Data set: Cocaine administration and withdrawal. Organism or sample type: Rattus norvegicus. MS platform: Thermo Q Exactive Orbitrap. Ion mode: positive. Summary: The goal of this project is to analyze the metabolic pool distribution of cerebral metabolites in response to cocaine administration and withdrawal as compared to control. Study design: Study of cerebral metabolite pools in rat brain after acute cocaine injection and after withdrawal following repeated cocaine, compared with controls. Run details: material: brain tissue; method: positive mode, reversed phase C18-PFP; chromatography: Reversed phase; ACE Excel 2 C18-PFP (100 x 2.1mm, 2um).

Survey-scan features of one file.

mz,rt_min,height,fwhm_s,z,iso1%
225.0,1.02,6.8e4,2,1,27
205.1,1.02,5.9e4,4,-,-
103.2,1.02,5.3e4,18,-,-
882.0,1.02,3.8e4,5,1,38
224.2,1.02,3.6e4,4,-,-
926.8,1.02,4.6e4,6,1,30
144.3,1.02,2.7e4,5,-,-
182.0,1.03,3.2e4,7,-,-
828.2,1.04,1.1e5,6,-,-
845.4,1.04,1.1e5,3,-,-
454.2,1.04,6.7e4,2,1,25
247.1,1.04,5.3e4,3,-,-
641.5,1.04,2.9e4,3,1,60
227.6,1.05,7.0e4,2,-,-
810.8,1.05,4.9e4,4,1,28
152.2,1.05,2.7e4,6,-,-
168.1,1.05,5.4e4,5,-,-
184.0,1.05,4.4e4,3,-,-
242.2,1.05,3.9e4,3,1,28
335.9,1.06,7.2e4,2,-,-
204.2,1.06,4.6e4,3,-,-
325.1,1.06,4.2e4,4,-,-
166.2,1.06,3.5e4,7,-,-
246.1,1.06,3.0e4,6,-,-
183.1,1.06,2.9e4,7,-,-
338.8,1.07,9.8e4,2,1,27
203.1,1.07,7.9e4,2,-,-
192.1,1.07,5.5e4,3,-,-
259.8,1.07,4.5e4,2,-,-
229.6,1.07,3.2e4,2,-,-
282.9,1.07,3.0e4,2,-,-
281.8,1.07,2.9e4,2,-,-
108.3,1.07,1.0e5,3,-,-
261.7,1.07,8.7e4,2,1,17
258.9,1.07,3.9e4,2,-,-
277.0,1.07,3.3e4,2,1,32
352.8,1.08,9.2e4,3,1,24
261.0,1.08,7.5e4,3,-,-
337.9,1.08,7.0e4,4,-,-
186.9,1.08,6.7e4,2,-,-
997.7,1.08,6.6e4,3,-,-
371.0,1.08,3.6e4,5,-,-
919.1,1.08,3.3e4,3,-,-
200.2,1.08,3.3e4,5,-,-
369.1,1.08,3.1e4,2,-,-
928.0,1.08,3.1e4,3,-,-
178.1,1.08,2.7e4,2,-,-
186.1,1.09,1.1e5,7,-,-
673.5,1.09,7.3e4,2,1,22
839.4,1.09,6.8e4,2,-,-
933.3,1.09,4.6e4,2,-,-
924.5,1.09,3.9e4,2,-,-
849.1,1.09,3.8e4,2,1,32
212.2,1.09,3.4e4,2,-,-
671.3,1.09,4.7e4,3,-,-
925.4,1.09,3.8e4,2,-,-
981.0,1.09,2.9e4,3,-,-
823.5,1.10,4.9e4,1,1,67
327.7,1.10,4.8e4,3,1,22
136.2,1.10,4.3e4,2,-,-
909.0,1.10,4.2e4,2,-,-
917.0,1.10,3.8e4,2,1,87
841.0,1.10,3.5e4,2,1,40
320.7,1.10,3.3e4,3,-,-
304.1,1.11,7.7e4,2,-,-
107.2,1.11,7.0e4,2,-,-
212.9,1.11,4.1e4,3,-,-
533.4,1.11,3.6e4,2,-,-
487.7,1.11,3.4e4,2,-,-
999.6,1.11,3.3e4,1,-,-
214.0,1.11,2.6e4,2,-,-
975.3,1.11,2.6e4,2,-,-
701.7,1.11,5.1e4,2,1,10
653.7,1.11,4.2e4,2,1,63
982.1,1.11,3.9e4,4,1,47
365.6,1.11,3.6e4,1,-,-
908.1,1.11,2.9e4,3,-,-
985.3,1.11,2.8e4,3,1,29
995.8,1.11,2.8e4,2,1,60
907.0,1.11,2.7e4,2,-,-
299.9,1.12,9.2e4,2,-,-
972.9,1.12,2.8e4,2,1,50
990.2,1.12,9.0e4,2,-,-
345.7,1.12,7.3e4,1,1,37
333.9,1.12,4.6e4,2,1,20
333.0,1.12,3.6e4,3,-,-
316.1,1.12,2.9e4,3,-,-
261.2,1.13,7.5e4,2,-,-
285.9,1.13,6.5e4,2,1,33
296.5,1.13,5.0e4,2,-,-
349.9,1.13,4.6e4,5,1,32
215.2,1.13,4.2e4,2,-,-
454.1,1.13,4.2e4,2,1,33
289.0,1.13,3.7e4,1,-,-
415.7,1.14,1.1e5,2,1,18
273.0,1.14,1.1e5,2,1,17
250.2,1.14,7.9e4,2,1,30
258.1,1.14,6.5e4,2,-,-
262.1,1.14,4.3e4,2,-,-
284.7,1.14,4.0e4,2,-,-
452.3,1.14,3.9e4,2,-,-
375.4,1.14,3.1e4,3,-,-
344.3,1.14,2.6e4,2,-,-
113.2,1.14,5.9e4,2,-,-
751.4,1.14,3.2e4,2,-,-
189.1,1.14,2.9e4,2,-,-
194.2,1.15,4.4e4,21,-,-
174.2,1.15,3.0e4,7,-,-
283.0,1.15,2.9e4,4,-,-
80.3,1.16,8.6e4,6,-,-
88.2,1.16,4.5e4,5,-,-
194.6,1.16,7.8e4,4,-,-
209.1,1.16,2.9e4,9,-,-
195.0,1.17,5.1e4,7,-,-
224.1,1.20,6.4e4,8,-,-
677.7,1.20,2.7e4,5,1,53
286.3,1.21,6.9e4,2,-,-
372.0,1.21,3.4e4,3,-,-
576.8,1.21,2.9e4,3,1,39
675.2,1.22,9.3e4,2,-,-
209.9,1.22,4.1e4,8,-,-
211.1,1.22,3.2e4,4,-,-
219.1,1.22,2.8e4,5,-,-
677.3,1.22,2.7e4,3,-,-
666.4,1.23,1.0e5,2,-,-
649.0,1.23,6.3e4,2,-,-
258.1,1.23,4.7e4,3,-,-
666.7,1.24,1.1e5,3,-,-
729.8,1.24,5.5e4,3,1,33
730.6,1.24,3.6e4,4,-,-
144.2,1.24,3.4e4,8,-,-
445.8,1.24,3.0e4,2,-,-
747.0,1.24,3.0e4,3,-,-
126.1,1.24,2.8e4,27,-,-
657.2,1.24,2.7e4,3,-,-
756.9,1.24,8.0e4,2,1,27
837.2,1.24,8.0e4,2,1,19
756.2,1.24,7.5e4,3,-,-
837.9,1.24,4.4e4,3,1,33
829.3,1.25,1.1e5,2,-,-
823.4,1.25,7.6e4,3,1,66
810.9,1.25,4.4e4,3,1,80
918.2,1.25,3.2e4,3,1,44
904.2,1.25,3.0e4,3,-,-
828.4,1.26,1.2e5,3,-,-
900.9,1.26,1.1e5,4,1,75
977.8,1.26,6.0e4,3,1,40
360.2,1.26,4.7e4,3,-,-
892.7,1.26,3.7e4,3,-,-
903.8,1.26,3.2e4,3,-,-
909.6,1.27,7.6e4,4,-,-
269.2,1.27,4.4e4,3,-,-
986.8,1.27,3.7e4,2,-,-
974.5,1.27,2.9e4,2,-,-
304.2,1.27,2.8e4,3,-,-
967.0,1.27,2.6e4,3,-,-
138.4,1.27,7.2e4,2,-,-
478.2,1.27,6.6e4,2,1,28
129.2,1.27,3.7e4,19,-,-
89.3,1.27,3.1e4,28,-,-
391.0,1.28,1.2e5,2,1,31
990.7,1.28,4.7e4,2,-,-
177.1,1.28,4.6e4,2,-,-
83.0,1.28,3.1e4,8,-,-
236.0,1.28,3.1e4,2,-,-
442.1,1.29,6.9e4,3,1,23
376.2,1.29,5.6e4,2,1,20
205.2,1.29,4.8e4,3,-,-
161.2,1.29,4.4e4,3,-,-
330.1,1.29,3.8e4,2,-,-
253.2,1.29,3.8e4,2,-,-
172.2,1.29,3.4e4,3,-,-
387.2,1.29,1.0e5,2,1,24
348.1,1.29,7.4e4,2,-,-
369.7,1.29,4.6e4,2,-,-
148.1,1.30,8.9e4,3,-,-
146.3,1.30,5.8e4,4,-,-
298.1,1.30,3.1e4,2,-,-
279.2,1.30,2.6e4,5,-,-
213.1,1.31,3.4e4,11,-,-
314.9,1.31,7.6e4,1,-,-
157.2,1.31,4.3e4,3,-,-
373.2,1.31,4.0e4,2,-,-
222.2,1.32,6.8e4,5,-,-
193.1,1.32,4.7e4,3,-,-
189.2,1.32,4.4e4,4,-,-
672.0,1.32,3.5e4,3,-,-
366.0,1.32,3.4e4,2,-,-
385.1,1.32,3.3e4,2,-,-
423.0,1.32,2.6e4,1,1,41
371.0,1.33,1.1e5,2,1,27
916.8,1.33,9.5e4,2,-,-
428.4,1.33,7.7e4,2,-,-
918.4,1.33,5.1e4,2,-,-
269.3,1.33,4.6e4,2,-,-
749.5,1.33,4.5e4,2,1,27
370.2,1.33,3.7e4,2,-,-
669.1,1.33,3.2e4,2,-,-
425.1,1.33,3.1e4,3,-,-
670.8,1.33,2.8e4,2,-,-
675.3,1.33,2.7e4,2,-,-
425.8,1.33,1.1e5,2,1,30
261.9,1.33,7.1e4,2,-,-
425.3,1.33,5.3e4,4,-,-
915.7,1.33,3.9e4,1,-,-
669.7,1.33,3.8e4,3,-,-
433.1,1.33,3.0e4,3,-,-
268.1,1.34,4.2e4,3,-,-
421.1,1.34,4.0e4,2,1,33
544.0,1.34,2.9e4,2,-,-
592.6,1.34,2.9e4,2,1,30
206.1,1.35,4.7e4,6,-,-
203.2,1.35,3.9e4,2,-,-
361.2,1.35,1.0e5,2,1,24
278.2,1.35,8.3e4,2,-,-
387.0,1.35,7.1e4,2,-,-
400.1,1.35,6.6e4,2,1,37
100.2,1.35,3.0e4,18,-,-
344.2,1.35,2.8e4,3,1,31
179.1,1.35,2.6e4,6,-,-
255.4,1.36,9.9e4,2,-,-
348.9,1.36,7.0e4,4,1,20
510.1,1.36,6.3e4,2,1,31
256.2,1.36,3.1e4,2,-,-
201.1,1.36,2.9e4,12,-,-
174.2,1.37,1.1e5,2,-,-
364.0,1.37,8.7e4,5,-,-
314.2,1.37,3.3e4,2,1,29
530.3,1.37,3.0e4,2,1,28
180.2,1.37,7.4e4,5,-,-
383.1,1.37,7.3e4,2,1,32
226.2,1.37,4.7e4,3,-,-
101.2,1.37,3.5e4,18,-,-
258.0,1.37,2.9e4,2,-,-
466.7,1.37,2.7e4,2,1,30
198.1,1.38,6.0e4,4,-,-
311.1,1.38,4.0e4,2,-,-
168.4,1.39,6.2e4,7,-,-
485.9,1.39,5.7e4,2,-,-
218.1,1.39,4.1e4,3,-,-
260.2,1.39,9.8e4,2,1,21
230.2,1.39,5.2e4,2,-,-
357.1,1.39,4.9e4,3,-,-
95.4,1.39,4.0e4,6,-,-
259.1,1.41,5.2e4,3,-,-
339.3,1.41,4.9e4,2,1,26
208.1,1.41,4.6e4,2,-,-
95.2,1.41,2.9e4,10,-,-
330.9,1.42,4.5e4,3,-,-
176.2,1.42,4.5e4,2,-,-
219.2,1.42,3.3e4,5,-,-
211.1,1.42,3.2e4,4,-,-
247.1,1.42,2.9e4,1,-,-
346.0,1.42,1.1e5,4,1,28
275.3,1.42,3.9e4,4,-,-
423.8,1.42,3.8e4,2,-,-
468.4,1.43,1.1e5,2,-,-
476.6,1.44,1.2e5,3,1,15
299.8,1.44,8.2e4,3,1,18
193.0,1.44,6.0e4,3,-,-
293.8,1.44,4.6e4,3,-,-
288.2,1.44,4.4e4,2,-,-
476.2,1.45,5.5e4,3,-,-
700.1,1.45,3.5e4,2,-,-
333.8,1.45,3.4e4,2,-,-
276.1,1.46,1.1e5,2,1,21
105.2,1.46,7.6e4,3,-,-
406.7,1.46,6.6e4,2,1,30
259.2,1.46,3.4e4,2,-,-
277.0,1.46,3.2e4,3,-,-
244.3,1.46,2.6e4,2,-,-
237.2,1.46,2.6e4,3,-,-
235.2,1.46,2.9e4,3,-,-
391.1,1.46,2.7e4,2,-,-
98.0,1.46,2.7e4,3,-,-
238.1,1.46,2.7e4,2,-,-
162.3,1.46,2.6e4,3,-,-
186.1,1.47,8.7e4,2,-,-
220.1,1.47,5.6e4,2,-,-
215.2,1.47,3.5e4,2,-,-
127.2,1.47,3.4e4,2,-,-
209.9,1.47,2.7e4,2,-,-
550.9,1.48,6.9e4,3,-,-
176.1,1.48,4.4e4,2,-,-
566.7,1.48,3.5e4,3,-,-
431.1,1.48,2.8e4,4,-,-
303.1,1.48,2.6e4,2,-,-
171.2,1.48,2.6e4,2,-,-
330.0,1.48,2.6e4,2,-,-
89.3,1.48,8.4e4,2,-,-
819.5,1.48,8.2e4,2,1,25
138.2,1.48,7.5e4,2,-,-
226.7,1.48,4.1e4,2,-,-
350.9,1.48,3.9e4,2,-,-
670.4,1.48,2.7e4,1,-,-
667.5,1.49,4.2e4,2,-,-
698.6,1.49,2.6e4,3,-,-
561.9,1.50,6.2e4,2,1,40
296.8,1.50,2.7e4,2,-,-
322.9,1.51,1.1e5,1,-,-
224.0,1.51,7.2e4,3,-,-
299.8,1.51,6.2e4,3,-,-
375.1,1.52,5.2e4,2,-,-
397.2,1.52,3.6e4,2,1,29
257.2,1.52,8.8e4,2,1,16
510.1,1.52,7.8e4,2,1,33
387.9,1.52,4.9e4,3,-,-
105.2,1.52,4.4e4,11,-,-
379.9,1.52,3.9e4,2,-,-
438.1,1.52,2.6e4,2,1,43
255.6,1.53,1.0e5,3,-,-
110.2,1.54,5.4e4,19,-,-
540.3,1.54,4.8e4,2,1,49
146.2,1.54,4.5e4,18,-,-
203.1,1.54,2.6e4,4,-,-
405.4,1.54,5.5e4,2,1,25
140.1,1.55,5.2e4,2,-,-
178.1,1.56,6.6e4,2,-,-
127.2,1.56,4.6e4,40,-,-
284.0,1.56,3.2e4,2,-,-
318.1,1.56,3.1e4,2,-,-
271.1,1.56,7.0e4,2,-,-
237.2,1.56,4.8e4,2,-,-
194.2,1.58,1.1e5,3,-,-
243.2,1.58,4.7e4,2,-,-
504.5,1.58,3.7e4,2,1,26
189.1,1.58,3.5e4,6,-,-
485.4,1.58,2.9e4,2,1,39
226.2,1.58,5.6e4,2,-,-
190.2,1.58,3.3e4,4,-,-
390.9,1.58,3.1e4,5,-,-
586.6,1.58,2.6e4,1,1,35
310.2,1.59,3.8e4,7,-,-
152.2,1.60,5.2e4,17,-,-
216.2,1.60,4.0e4,2,-,-
378.1,1.60,3.3e4,10,-,-
335.2,1.60,2.7e4,2,-,-
393.1,1.60,4.4e4,3,1,32
221.1,1.60,4.3e4,2,-,-
153.2,1.61,5.3e4,21,-,-
259.1,1.61,4.1e4,2,-,-
227.9,1.62,8.7e4,2,-,-
339.2,1.62,6.5e4,2,1,26
239.1,1.62,3.8e4,3,-,-
427.2,1.62,3.7e4,2,1,30
456.1,1.63,8.3e4,5,1,23
253.2,1.63,4.6e4,3,-,-
264.2,1.63,4.1e4,3,-,-
164.1,1.63,3.8e4,15,-,-
311.2,1.63,2.8e4,3,-,-
168.2,1.64,9.2e4,4,-,-
179.1,1.64,8.1e4,4,-,-
215.1,1.64,3.0e4,10,-,-
214.2,1.64,2.7e4,3,-,-
213.0,1.65,3.6e4,17,-,-
80.3,1.65,2.8e4,19,-,-
257.2,1.65,2.7e4,3,-,-
145.2,1.65,1.1e5,19,-,-
139.2,1.65,4.6e4,20,-,-
148.1,1.65,4.5e4,19,-,-
298.1,1.65,4.4e4,2,-,-
129.2,1.65,3.7e4,21,-,-
117.2,1.65,3.1e4,20,-,-
111.2,1.65,2.6e4,19,-,-
411.9,1.67,5.0e4,2,-,-
319.2,1.67,2.8e4,3,-,-
293.0,1.67,2.8e4,4,-,-
339.1,1.68,3.8e4,2,-,-
217.1,1.68,6.4e4,9,-,-
348.1,1.68,5.1e4,6,-,-
423.1,1.68,4.0e4,2,-,-
460.1,1.68,2.6e4,2,1,34
404.1,1.68,2.6e4,2,-,-
100.2,1.69,7.1e4,3,-,-
259.1,1.69,5.8e4,2,-,-
283.0,1.69,2.8e4,3,-,-
155.1,1.70,3.3e4,19,-,-
150.1,1.70,9.0e4,2,-,-
416.9,1.70,5.5e4,3,-,-
413.2,1.70,4.5e4,2,-,-
243.3,1.71,1.1e5,2,-,-
165.0,1.71,3.2e4,11,-,-
485.4,1.71,3.0e4,2,1,46
505.7,1.72,5.7e4,2,1,19
269.1,1.72,2.8e4,3,-,-
95.4,1.73,6.9e4,16,-,-
384.8,1.73,3.3e4,2,-,-
346.1,1.73,8.0e4,11,-,-
223.1,1.73,5.8e4,3,-,-
292.2,1.73,2.6e4,3,-,-
283.0,1.75,1.2e5,2,1,22
216.1,1.75,7.3e4,2,-,-
305.6,1.75,6.3e4,2,-,-
301.1,1.75,5.7e4,2,1,21
202.0,1.76,3.6e4,21,-,-
250.1,1.76,9.1e4,2,-,-
201.1,1.76,7.3e4,3,-,-
220.1,1.76,5.5e4,3,-,-
184.1,1.76,4.9e4,3,-,-
204.1,1.76,3.6e4,6,-,-
